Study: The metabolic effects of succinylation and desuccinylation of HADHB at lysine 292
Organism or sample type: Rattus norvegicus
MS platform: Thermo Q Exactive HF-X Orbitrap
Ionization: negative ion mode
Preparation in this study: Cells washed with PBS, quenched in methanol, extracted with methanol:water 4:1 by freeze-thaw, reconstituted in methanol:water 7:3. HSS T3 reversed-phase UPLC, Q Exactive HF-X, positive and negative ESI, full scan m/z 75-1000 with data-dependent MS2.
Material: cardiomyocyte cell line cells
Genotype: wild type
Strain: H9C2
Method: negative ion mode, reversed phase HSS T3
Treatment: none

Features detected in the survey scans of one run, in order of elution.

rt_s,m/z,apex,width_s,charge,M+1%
304,209.0663,6.0e5,11,-,-
304,157.0128,5.7e5,74,-,-
305,127.0753,2.5e6,6,-,-
305,181.9730,1.3e6,5,-,-
305,262.1705,9.8e5,5,-,-
305,474.2270,8.5e5,7,-,-
305,153.1276,7.5e5,6,-,-
305,357.2220,7.2e5,6,-,-
305,165.0740,5.9e5,26,-,-
305,301.0694,5.5e5,8,-,-
306,164.0168,1.6e6,5,-,-
306,386.2109,1.5e6,5,-,-
306,490.2226,1.1e6,4,-,-
306,191.0708,7.5e5,10,-,-
306,111.0439,6.3e5,18,-,-
307,154.9895,2.9e6,5,-,-
307,524.2461,2.7e6,3,1,36
307,348.1438,1.8e6,4,-,-
307,187.1335,1.7e6,6,-,-
307,634.2600,1.3e6,9,1,38
307,345.1486,7.2e5,5,-,-
307,140.0344,5.3e5,28,-,-
307,95.0240,6.4e5,48,-,-
307,143.0202,5.3e5,10,-,-
308,464.1843,6.3e5,6,-,-
309,149.0597,5.5e6,5,1,10
309,379.0439,1.3e6,4,-,-
309,139.0753,9.7e5,6,-,-
309,570.1972,8.2e5,8,-,-
310,178.0264,1.2e6,5,-,-
310,116.0422,5.8e5,67,-,-
310,265.1081,5.1e5,12,-,-
310,514.2814,2.5e6,11,1,25
310,254.0303,1.9e6,4,-,-
310,415.0656,1.7e6,4,-,-
310,362.1601,1.2e6,4,-,-
310,508.1784,1.1e6,4,-,-
310,123.0077,6.1e5,21,-,-
310,213.1856,5.6e5,34,-,-
310,369.2272,5.4e5,11,-,-
